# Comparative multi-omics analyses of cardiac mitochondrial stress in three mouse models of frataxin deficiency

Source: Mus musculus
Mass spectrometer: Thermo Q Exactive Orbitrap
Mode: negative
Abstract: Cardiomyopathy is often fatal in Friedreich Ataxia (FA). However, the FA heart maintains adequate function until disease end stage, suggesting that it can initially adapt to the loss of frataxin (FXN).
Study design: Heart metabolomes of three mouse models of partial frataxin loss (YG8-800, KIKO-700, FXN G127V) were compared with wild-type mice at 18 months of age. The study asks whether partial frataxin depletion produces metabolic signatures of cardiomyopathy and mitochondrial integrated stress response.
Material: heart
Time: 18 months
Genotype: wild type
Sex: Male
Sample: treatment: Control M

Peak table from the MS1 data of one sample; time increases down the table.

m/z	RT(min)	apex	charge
369.197	16.35	1.7e4	-
140.986	16.35	1.2e4	-
253.093	16.35	1.2e4	-
154.087	16.38	4.8e4	-
188.035	16.38	2.2e4	-
331.094	16.38	1.8e4	-
128.040	16.38	1.5e4	-
199.061	16.38	1.3e4	-
196.910	16.38	1.3e4	-
146.013	16.38	1.3e4	-
203.023	16.40	4.3e4	-
135.020	16.40	2.9e4	-
115.023	16.40	2.1e4	-
106.041	16.40	1.7e4	-
195.066	16.40	1.6e4	-
241.092	16.40	1.5e4	-
312.095	16.40	1.3e4	-
132.900	16.42	5.9e4	-
196.895	16.44	2.5e4	-
111.045	16.44	2.4e4	-
135.056	16.44	1.7e4	-
191.046	16.44	1.5e4	-
118.933	16.44	1.4e4	-
168.041	16.44	1.2e4	-
164.028	16.46	1.6e4	-
82.972	16.46	1.3e4	-
183.041	16.46	1.2e4	-
128.040	16.49	1.5e4	-
213.186	16.49	1.2e4	-
276.941	16.51	2.0e4	-
135.895	16.53	1.3e5	-
176.035	16.53	5.6e4	-
192.911	16.53	4.8e4	-
197.045	16.53	1.8e4	-
166.054	16.53	1.7e4	-
198.077	16.53	1.5e4	-
117.023	16.53	1.3e4	-
113.989	16.55	4.3e4	-
118.030	16.55	2.1e4	-
132.057	16.55	1.5e4	-
154.034	16.55	1.3e4	-
114.030	16.58	2.2e4	-
158.939	16.58	1.3e4	-
273.883	16.60	2.1e4	-
120.045	16.60	1.4e4	-
177.032	16.62	3.5e4	-
391.533	16.62	1.6e4	-
187.061	16.62	1.4e4	-
166.062	16.62	1.3e4	-
156.925	16.62	1.3e4	-
272.883	16.64	8.8e4	-
216.854	16.64	2.3e4	-
122.036	16.64	1.6e4	-
505.988	16.64	1.4e4	-
142.996	16.64	1.4e4	-
161.913	16.64	1.3e4	-
180.017	16.66	2.8e4	-
199.061	16.66	1.4e4	-
114.030	16.69	1.9e4	-
196.984	16.69	1.8e4	-
434.928	16.69	1.5e4	-
156.001	16.71	1.7e4	-
143.054	16.71	1.5e4	-
157.033	16.71	1.4e4	-
244.985	16.71	1.3e4	-
145.025	16.71	1.2e4	-
138.028	16.73	2.4e4	-
131.054	16.73	2.1e4	-
220.996	16.73	1.3e4	-
169.098	16.75	1.8e4	-
176.046	16.75	1.8e4	-
106.023	16.75	1.4e4	-
394.906	16.78	2.1e4	-
164.957	16.78	1.8e4	-
196.903	16.82	3.9e4	-
192.958	16.82	2.3e4	-
205.025	16.82	1.7e4	-
408.891	16.82	1.2e4	-
292.958	16.84	4.6e4	-
113.027	16.84	1.4e4	-
328.925	16.86	4.8e4	-
202.026	16.86	3.1e4	-
89.027	16.86	2.6e4	-
146.013	16.86	1.4e4	-
452.938	16.86	1.2e4	-
406.902	16.89	2.0e4	-
334.969	16.89	1.7e4	-
121.004	16.89	1.4e4	-
196.025	16.89	1.3e4	-
250.948	16.91	2.8e4	-
154.034	16.91	1.4e4	-
99.028	16.91	1.3e4	-
130.061	16.93	2.4e4	-
231.006	16.93	1.9e4	-
163.999	16.93	1.3e4	-
173.057	16.93	1.3e4	-
184.938	16.93	1.2e4	-
177.031	16.95	4.0e4	-
148.040	16.95	3.2e4	-
134.897	16.95	3.1e4	-
114.030	16.95	2.0e4	-
138.039	16.95	1.8e4	-
97.041	16.95	1.4e4	-
203.046	16.95	1.3e4	-
196.910	16.95	1.3e4	-
207.066	16.95	1.2e4	-
128.072	16.98	1.4e4	-
140.986	17.00	1.7e4	-
128.040	17.00	1.4e4	-
166.062	17.00	1.4e4	-
119.025	17.02	2.2e4	-
312.903	17.02	1.3e4	-
114.030	17.04	2.2e4	-
146.036	17.04	1.5e4	-
374.961	17.04	1.4e4	-
186.041	17.04	1.4e4	-
177.051	17.04	1.3e4	-
161.035	17.07	9.2e4	-
291.027	17.09	5.6e4	-
185.045	17.09	1.7e4	-
157.033	17.09	1.6e4	-
175.061	17.09	1.5e4	-
183.041	17.09	1.3e4	-
134.036	17.11	2.6e4	-
148.023	17.11	2.0e4	-
137.003	17.13	9.1e4	-
114.934	17.13	7.8e4	-
149.024	17.13	6.0e4	-
123.045	17.13	3.2e4	-
199.097	17.13	1.4e4	-
136.015	17.13	1.3e4	-
187.010	17.16	2.7e4	-
125.061	17.16	1.5e4	-
84.991	17.16	1.4e4	-
141.011	17.16	1.3e4	-
118.041	17.18	2.8e4	-
165.055	17.18	2.3e4	-
132.057	17.18	1.5e4	-
122.036	17.18	1.4e4	-
199.061	17.18	1.4e4	-
109.029	17.20	9.4e4	-
127.040	17.20	7.2e4	-
137.892	17.20	4.8e4	-
161.024	17.20	4.6e4	-
118.927	17.20	4.1e4	-
132.038	17.20	2.5e4	-
154.023	17.20	1.6e4	-
128.040	17.20	1.5e4	-
195.066	17.20	1.4e4	-
121.004	17.22	1.2e4	-
150.056	17.24	5.9e4	-
123.028	17.24	3.2e4	-
89.027	17.24	2.8e4	-
118.933	17.24	1.3e4	-
138.067	17.24	1.3e4	-
166.994	17.24	1.3e4	-
177.048	17.27	2.9e4	-
106.023	17.27	1.3e4	-
235.046	17.27	1.2e4	-
365.031	17.29	2.0e4	-
144.981	17.31	1.8e4	-
191.046	17.31	1.5e4	-
200.056	17.31	1.4e4	-
173.057	17.31	1.3e4	-
108.045	17.33	7.3e4	-
92.034	17.33	2.2e4	-
171.041	17.33	1.6e4	-
83.014	17.33	1.5e4	-
199.134	17.33	1.5e4	-
209.004	17.33	1.4e4	-
263.035	17.36	7.6e4	-
164.998	17.36	4.1e4	-
238.981	17.36	1.2e4	-
391.021	17.38	6.5e4	-
381.009	17.38	3.0e4	-
150.001	17.38	2.6e4	-
213.026	17.38	2.0e4	-
128.040	17.38	1.6e4	-
120.045	17.38	1.5e4	-
100.985	17.38	1.5e4	-
175.025	17.38	1.3e4	-
263.012	17.40	2.8e4	-
111.028	17.40	2.8e4	-
219.007	17.40	2.0e4	-
358.943	17.40	1.5e4	-
140.986	17.40	1.4e4	-
200.961	17.40	1.3e4	-
187.072	17.40	1.3e4	-
94.030	17.42	8.2e4	-
207.009	17.42	6.2e4	-
305.023	17.42	4.7e4	-
130.061	17.42	2.6e4	-
144.038	17.42	2.2e4	-
440.946	17.42	1.4e4	-
152.046	17.45	4.8e4	-
364.960	17.45	2.8e4	-
177.034	17.45	2.5e4	-
119.031	17.45	1.3e4	-
84.991	17.45	1.2e4	-
260.976	17.47	7.3e4	-
222.028	17.47	4.2e4	-
214.981	17.47	4.0e4	-
91.004	17.47	3.0e4	-
143.021	17.47	2.3e4	-
181.050	17.47	2.2e4	-
209.057	17.47	1.2e4	-
116.972	17.49	1.2e5	-
223.020	17.49	1.2e5	-
181.009	17.49	5.3e4	-
154.993	17.49	2.4e4	-
141.011	17.49	1.7e4	-
